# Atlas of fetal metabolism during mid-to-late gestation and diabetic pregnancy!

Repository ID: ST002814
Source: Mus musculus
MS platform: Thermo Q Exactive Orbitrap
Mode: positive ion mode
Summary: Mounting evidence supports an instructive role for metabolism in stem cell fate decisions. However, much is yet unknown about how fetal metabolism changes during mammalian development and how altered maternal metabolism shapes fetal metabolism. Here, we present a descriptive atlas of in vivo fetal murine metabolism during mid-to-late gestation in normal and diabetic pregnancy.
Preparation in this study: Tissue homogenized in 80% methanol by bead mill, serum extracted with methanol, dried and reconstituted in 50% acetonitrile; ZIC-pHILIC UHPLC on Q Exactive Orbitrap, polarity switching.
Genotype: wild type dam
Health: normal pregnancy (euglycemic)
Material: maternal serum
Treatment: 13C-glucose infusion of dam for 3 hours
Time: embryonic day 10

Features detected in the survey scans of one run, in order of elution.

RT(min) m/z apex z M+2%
4.63 132.117 2.7e5 1 -
4.63 204.043 2.7e5 1 -
4.63 122.069 2.0e5 1 -
4.63 102.066 1.7e5 1 -
4.63 205.120 1.5e5 - -
4.63 121.086 1.3e5 1 -
4.63 121.107 1.3e5 - -
4.63 204.084 9.6e4 - -
4.63 121.076 8.9e4 - -
4.63 118.099 8.4e4 - -
4.63 267.119 7.2e4 - -
4.63 439.184 4.3e4 - -
4.63 121.078 3.5e4 - -
4.63 205.204 3.4e4 - -
4.63 827.262 3.3e4 - -
4.63 696.177 3.1e4 - -
4.63 236.072 3.0e4 - -
4.63 205.047 2.8e4 - -
4.63 339.154 2.3e4 - -
4.63 478.207 2.0e4 - -
4.63 610.106 1.9e4 - -
4.68 132.062 2.9e5 1 -
4.68 132.143 2.6e5 - -
4.68 132.122 9.0e4 - -
4.68 134.108 7.3e4 - -
4.68 132.114 6.6e4 - -
4.68 201.196 6.1e4 - -
4.68 769.250 4.8e4 1 -
4.68 345.176 3.9e4 - -
4.68 197.053 2.5e4 - -
4.68 532.128 2.3e4 - -
4.68 78.067 1.3e4 - -
4.73 132.086 3.2e5 1 -
4.73 204.151 2.2e5 - -
4.73 121.067 9.5e4 - -
4.73 132.095 8.5e4 - -
4.73 186.112 7.7e4 - -
4.73 204.196 7.0e4 - -
4.73 399.018 6.3e4 - -
4.73 176.139 4.1e4 - -
4.73 321.201 3.7e4 - -
4.73 75.134 3.5e4 - -
4.73 430.154 3.5e4 - -
4.73 319.054 3.1e4 - -
4.73 191.081 2.8e4 - -
4.73 190.082 2.8e4 - -
4.73 231.144 2.6e4 - -
4.73 106.086 2.5e4 - -
4.73 303.227 2.4e4 - -
4.73 508.131 2.3e4 - -
4.73 83.061 1.8e4 - -
4.79 202.118 3.3e5 1 -
4.79 204.133 2.5e5 - -
4.79 132.061 2.2e5 1 -
4.79 118.082 2.1e5 - -
4.79 132.107 2.0e5 - -
4.79 85.028 1.1e5 - -
4.79 312.110 1.1e5 1 -
4.79 118.080 8.9e4 - -
4.79 145.049 6.8e4 - -
4.79 83.029 6.0e4 - -
4.79 321.041 5.5e4 - -
4.79 209.068 5.4e4 - -
4.79 219.097 4.0e4 - -
4.79 101.071 3.7e4 - -
4.79 306.165 2.9e4 - -
4.79 152.070 2.4e4 - -
4.79 341.173 2.1e4 - -
4.79 444.236 2.1e4 - -
4.79 83.141 2.1e4 - -
4.79 194.097 2.1e4 - -
4.84 118.090 3.2e5 1 59
4.84 118.053 2.8e5 - -
4.84 119.083 1.6e5 - -
4.84 118.093 1.1e5 - -
4.84 121.076 9.0e4 - -
4.84 733.253 8.5e4 1 -
4.84 121.085 6.5e4 - -
4.84 286.096 5.9e4 - -
4.84 193.154 5.3e4 - -
4.84 371.236 4.3e4 - -
4.84 854.306 3.0e4 - -
4.84 107.967 2.6e4 - -
4.84 207.130 2.6e4 - -
4.84 374.216 2.6e4 - -
4.84 110.071 2.2e4 - -
4.84 122.060 2.1e4 - -
4.84 290.268 1.4e4 - -
4.89 118.073 2.3e5 1 15
4.89 320.181 1.8e5 1 12
4.89 132.106 1.4e5 - -
4.89 150.009 1.2e5 - -
4.89 118.104 1.1e5 - -
4.89 150.051 9.8e4 - -
4.89 204.142 9.2e4 - -
4.89 150.063 8.5e4 - -
4.89 118.077 7.8e4 - -
4.89 745.274 7.7e4 1 -
4.89 334.092 6.1e4 - -
4.89 172.040 5.6e4 - -
